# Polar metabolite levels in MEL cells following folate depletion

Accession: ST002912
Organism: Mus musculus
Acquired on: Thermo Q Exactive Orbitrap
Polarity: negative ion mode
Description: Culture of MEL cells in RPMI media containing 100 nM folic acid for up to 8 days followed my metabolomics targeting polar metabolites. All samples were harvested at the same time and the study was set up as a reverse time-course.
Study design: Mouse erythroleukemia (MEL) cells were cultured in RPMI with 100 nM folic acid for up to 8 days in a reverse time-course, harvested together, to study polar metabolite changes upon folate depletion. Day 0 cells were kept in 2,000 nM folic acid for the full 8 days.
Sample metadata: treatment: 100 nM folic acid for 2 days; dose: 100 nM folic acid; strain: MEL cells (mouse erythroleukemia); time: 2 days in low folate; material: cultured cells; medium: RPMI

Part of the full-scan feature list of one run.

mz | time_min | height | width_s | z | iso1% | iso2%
235.122 | 14.41 | 2.9e4 | 104 | - | - | -
99.009 | 14.44 | 2.6e5 | 127 | - | - | -
173.958 | 14.44 | 1.4e5 | 49 | 1 | 21 | -
134.048 | 14.44 | 7.1e4 | 15 | - | - | -
279.471 | 14.44 | 5.2e4 | 12 | - | - | -
188.021 | 14.44 | 3.3e4 | 28 | - | - | -
209.082 | 14.44 | 2.7e4 | 29 | - | - | -
173.167 | 14.44 | 2.6e4 | 7 | - | - | -
95.980 | 14.46 | 2.4e5 | 15 | - | - | -
169.099 | 14.46 | 7.1e4 | 118 | - | - | -
138.988 | 14.46 | 3.9e4 | 196 | - | - | -
537.980 | 14.46 | 3.7e4 | 15 | - | - | -
238.128 | 14.49 | 2.7e4 | 91 | - | - | -
163.062 | 14.51 | 3.3e4 | 83 | - | - | -
335.027 | 14.51 | 3.0e4 | 35 | - | - | -
295.035 | 14.54 | 4.3e4 | 31 | - | - | -
281.152 | 14.54 | 2.9e4 | 62 | - | - | -
159.067 | 14.54 | 2.7e4 | 173 | - | - | -
310.903 | 14.59 | 2.8e4 | 52 | - | - | -
313.932 | 14.61 | 1.1e5 | 135 | - | - | -
347.027 | 14.61 | 5.3e4 | 18 | - | - | -
105.020 | 14.66 | 2.0e5 | 42 | - | - | -
235.954 | 14.69 | 3.0e5 | 184 | - | - | -
94.978 | 14.69 | 2.7e4 | 27 | - | - | -
90.972 | 14.71 | 4.0e5 | 18 | - | - | -
96.978 | 14.71 | 1.5e5 | 51 | - | - | -
125.900 | 14.71 | 3.6e4 | 19 | - | - | -
134.048 | 14.76 | 5.0e4 | 16 | - | - | -
117.020 | 14.84 | 2.7e5 | 56 | - | - | -
116.929 | 14.89 | 3.7e5 | 18 | - | - | -
350.862 | 14.91 | 4.2e4 | 193 | - | - | -
90.972 | 15.06 | 3.8e5 | 17 | - | - | -
134.048 | 15.06 | 5.3e4 | 44 | - | - | -
116.929 | 15.09 | 3.9e5 | 54 | - | - | -
112.938 | 15.09 | 1.5e5 | 11 | - | - | -
135.971 | 15.09 | 9.1e4 | 181 | - | - | -
110.025 | 15.16 | 2.7e5 | 12 | - | - | -
95.980 | 15.16 | 2.0e5 | 20 | - | - | -
125.901 | 15.21 | 3.1e4 | 26 | - | - | -
96.970 | 15.36 | 3.6e5 | 20 | - | - | -
125.900 | 15.36 | 2.7e4 | 6 | - | - | -
90.972 | 15.39 | 3.5e5 | 5 | - | - | -
105.020 | 15.39 | 1.9e5 | 44 | - | - | -
111.009 | 15.41 | 2.9e5 | 18 | - | - | -
110.025 | 15.41 | 2.8e5 | 38 | - | - | -
135.030 | 15.41 | 2.0e5 | 101 | - | - | -
95.980 | 15.41 | 1.9e5 | 9 | - | - | -
238.893 | 15.46 | 6.8e4 | 20 | - | - | -
95.980 | 15.49 | 1.9e5 | 18 | - | - | -
96.978 | 15.49 | 1.3e5 | 12 | - | - | -
298.915 | 15.49 | 5.9e4 | 185 | - | - | -
188.955 | 15.49 | 2.7e4 | 190 | - | - | -
94.993 | 15.54 | 3.7e5 | 62 | - | - | -
318.859 | 15.56 | 4.2e4 | 18 | - | - | -
125.900 | 15.56 | 2.9e4 | 15 | - | - | -
90.972 | 15.61 | 3.7e5 | 32 | - | - | -
148.962 | 15.66 | 2.9e4 | 213 | - | - | -
134.048 | 15.71 | 4.7e4 | 17 | - | - | -
117.020 | 15.76 | 2.3e5 | 21 | - | - | -
95.980 | 15.79 | 1.7e5 | 23 | - | - | -
320.897 | 15.79 | 4.3e4 | 217 | - | - | -
96.978 | 15.81 | 1.2e5 | 12 | - | - | -
134.048 | 15.81 | 4.9e4 | 14 | - | - | -
90.972 | 15.86 | 3.6e5 | 20 | - | - | -
111.009 | 15.92 | 2.6e5 | 17 | - | - | -
125.900 | 15.92 | 2.6e4 | 15 | - | - | -
114.056 | 15.94 | 1.0e5 | 38 | - | - | -
94.993 | 16.02 | 4.1e5 | 26 | - | - | -
129.020 | 16.04 | 5.7e5 | 11 | - | - | -
111.009 | 16.04 | 2.8e5 | 69 | - | - | -
110.025 | 16.07 | 2.7e5 | 24 | - | - | -
134.048 | 16.07 | 4.7e4 | 12 | - | - | -
121.030 | 16.19 | 1.2e5 | 32 | - | - | -
94.993 | 16.27 | 4.5e5 | 15 | - | - | -
90.972 | 16.29 | 3.7e5 | 18 | - | - | -
95.980 | 16.29 | 1.8e5 | 8 | - | - | -
105.020 | 16.29 | 1.7e5 | 26 | - | - | -
134.048 | 16.29 | 4.8e4 | 11 | - | - | -
110.025 | 16.39 | 2.8e5 | 23 | - | - | -
117.020 | 16.39 | 2.5e5 | 45 | - | - | -
88.041 | 16.39 | 1.2e5 | 142 | - | - | -
90.972 | 16.42 | 3.5e5 | 12 | - | - | -
95.980 | 16.42 | 1.7e5 | 18 | - | - | -
116.960 | 16.42 | 1.3e5 | 145 | - | - | -
96.978 | 16.44 | 1.3e5 | 39 | - | - | -
273.884 | 16.44 | 5.2e4 | 199 | - | - | -
94.993 | 16.47 | 4.7e5 | 6 | - | - | -
134.048 | 16.52 | 5.2e4 | 17 | - | - | -
94.984 | 16.57 | 2.6e4 | 35 | - | - | -
114.056 | 16.59 | 8.8e4 | 124 | - | - | -
129.020 | 16.62 | 5.4e5 | 17 | - | - | -
105.020 | 16.62 | 1.8e5 | 60 | 1 | 4 | -
134.048 | 16.70 | 5.0e4 | 14 | - | - | -
94.993 | 16.72 | 5.2e5 | 18 | - | - | -
90.972 | 16.72 | 3.4e5 | 9 | - | - | -
96.970 | 16.85 | 3.2e5 | 53 | - | - | -
95.980 | 16.87 | 1.6e5 | 9 | - | - | -
134.048 | 16.87 | 4.7e4 | 8 | - | - | -
195.906 | 16.90 | 1.2e5 | 226 | - | - | -
114.934 | 16.90 | 2.6e4 | 130 | - | - | -
110.025 | 16.95 | 2.6e5 | 14 | - | - | -
120.973 | 17.00 | 2.1e5 | 140 | - | - | -
129.020 | 17.02 | 4.6e5 | 12 | - | - | -
96.978 | 17.02 | 1.0e5 | 8 | - | - | -
272.884 | 17.05 | 2.2e5 | 205 | - | - | -
121.030 | 17.05 | 1.4e5 | 74 | - | - | -
274.881 | 17.10 | 2.6e4 | 136 | - | - | -
90.972 | 17.12 | 3.3e5 | 9 | - | - | -
96.978 | 17.12 | 1.2e5 | 9 | - | - | -
134.048 | 17.12 | 4.7e4 | 23 | - | - | -
95.980 | 17.20 | 1.7e5 | 12 | - | - | -
192.912 | 17.20 | 4.6e4 | 122 | - | - | -
129.020 | 17.27 | 5.2e5 | 32 | - | - | -
110.025 | 17.27 | 2.7e5 | 17 | - | - | -
117.020 | 17.27 | 2.6e5 | 45 | - | - | -
111.009 | 17.27 | 2.5e5 | 17 | - | - | -
406.904 | 17.27 | 1.0e5 | 208 | - | - | -
96.978 | 17.30 | 1.1e5 | 12 | - | - | -
134.048 | 17.40 | 5.5e4 | 8 | - | - | -
111.009 | 17.45 | 2.3e5 | 8 | - | - | -
95.980 | 17.45 | 1.7e5 | 17 | - | - | -
392.865 | 17.45 | 3.3e4 | 133 | - | - | -
120.973 | 17.55 | 2.3e5 | 23 | - | - | -
101.025 | 17.58 | 3.2e5 | 44 | - | - | -
96.970 | 17.58 | 3.2e5 | 63 | - | - | -
110.025 | 17.58 | 2.9e5 | 15 | - | - | -
99.009 | 17.58 | 1.5e5 | 41 | - | - | -
111.009 | 17.60 | 2.7e5 | 17 | - | - | -
134.048 | 17.60 | 5.0e4 | 17 | - | - | -
407.904 | 17.63 | 2.7e4 | 128 | - | - | -
96.978 | 17.70 | 1.1e5 | 21 | - | - | -
314.887 | 17.70 | 8.5e4 | 196 | - | - | -
414.847 | 17.75 | 2.6e4 | 113 | - | - | -
95.980 | 17.80 | 1.5e5 | 18 | - | - | -
96.978 | 17.80 | 1.2e5 | 6 | - | - | -
110.025 | 17.83 | 2.7e5 | 18 | - | - | -
328.926 | 17.83 | 2.0e5 | 189 | 1 | 18 | -
196.904 | 17.83 | 3.5e4 | 162 | - | - | -
232.938 | 17.90 | 2.8e4 | 77 | - | - | -
95.980 | 17.93 | 1.5e5 | 12 | - | - | -
250.948 | 17.98 | 2.0e5 | 193 | - | - | -
254.920 | 17.98 | 1.0e5 | 121 | - | - | -
90.972 | 18.00 | 3.4e5 | 14 | - | - | -
134.048 | 18.03 | 4.6e4 | 21 | - | - | -
129.020 | 18.05 | 4.5e5 | 27 | - | - | -
99.009 | 18.05 | 1.6e5 | 45 | - | - | -
122.968 | 18.10 | 1.7e5 | 44 | - | - | -
110.025 | 18.13 | 3.2e5 | 17 | - | - | -
90.972 | 18.13 | 3.1e5 | 6 | - | - | -
114.952 | 18.13 | 7.0e4 | 210 | - | - | -
332.898 | 18.13 | 4.1e4 | 106 | - | - | -
336.869 | 18.13 | 3.3e4 | 121 | - | - | -
117.929 | 18.16 | 6.4e4 | 148 | - | - | -
354.880 | 18.16 | 6.2e4 | 112 | - | - | -
134.048 | 18.16 | 4.3e4 | 9 | - | - | -
95.980 | 18.18 | 1.5e5 | 15 | - | - | -
90.972 | 18.21 | 3.1e5 | 14 | - | - | -
120.973 | 18.21 | 2.6e5 | 6 | - | - | -
154.960 | 18.21 | 9.8e4 | 174 | - | - | -
376.862 | 18.33 | 4.8e4 | 71 | - | - | -
116.929 | 18.36 | 4.9e5 | 176 | - | - | -
146.966 | 18.36 | 1.9e5 | 23 | - | - | -
134.048 | 18.36 | 4.5e4 | 15 | - | - | -
172.971 | 18.38 | 3.2e5 | 202 | - | - | -
154.973 | 18.41 | 2.7e4 | 77 | - | - | -
90.972 | 18.43 | 3.1e5 | 26 | - | - | -
120.973 | 18.43 | 2.9e5 | 17 | - | - | -
158.909 | 18.43 | 6.5e4 | 33 | - | - | -
160.911 | 18.43 | 6.3e4 | 32 | - | - | -
157.910 | 18.46 | 4.4e4 | 32 | - | - | -
156.909 | 18.51 | 1.8e5 | 33 | - | - | -
112.936 | 18.53 | 8.0e4 | 216 | - | - | -
276.902 | 18.56 | 3.5e4 | 63 | - | - | -
120.973 | 18.58 | 2.7e5 | 6 | - | - | -
294.913 | 18.58 | 3.2e4 | 53 | - | - | -
105.020 | 18.61 | 1.8e5 | 38 | - | - | -
134.048 | 18.61 | 4.6e4 | 14 | - | - | -
146.966 | 18.63 | 3.7e5 | 18 | - | - | -
316.895 | 18.63 | 3.3e4 | 30 | - | - | -
355.880 | 18.66 | 2.7e4 | 6 | - | - | -
194.953 | 18.71 | 8.3e4 | 69 | - | - | -
470.840 | 18.71 | 3.3e4 | 9 | - | - | -
99.020 | 18.71 | 2.8e4 | 78 | - | - | -
576.805 | 18.73 | 3.9e4 | 9 | - | - | -
621.800 | 18.73 | 3.3e4 | 7 | - | - | -
609.792 | 18.76 | 4.7e4 | 6 | - | - | -
548.817 | 18.76 | 4.7e4 | 9 | - | - | -
601.802 | 18.76 | 4.0e4 | 7 | - | - | -
462.850 | 18.76 | 3.9e4 | 6 | - | - | -
568.816 | 18.76 | 3.7e4 | 7 | - | - | -
674.783 | 18.76 | 3.4e4 | 9 | - | - | -
118.009 | 18.76 | 3.2e4 | 90 | - | - | -
726.753 | 18.76 | 3.2e4 | 6 | - | - | -
152.929 | 18.76 | 3.0e4 | 7 | - | - | -
300.918 | 18.76 | 2.9e4 | 15 | - | - | -
110.025 | 18.78 | 3.7e5 | 42 | - | - | -
156.944 | 18.78 | 3.0e5 | 25 | - | - | -
134.986 | 18.78 | 2.2e5 | 57 | - | - | -
99.009 | 18.78 | 1.9e5 | 112 | - | - | -
138.942 | 18.78 | 8.5e4 | 16 | - | - | -
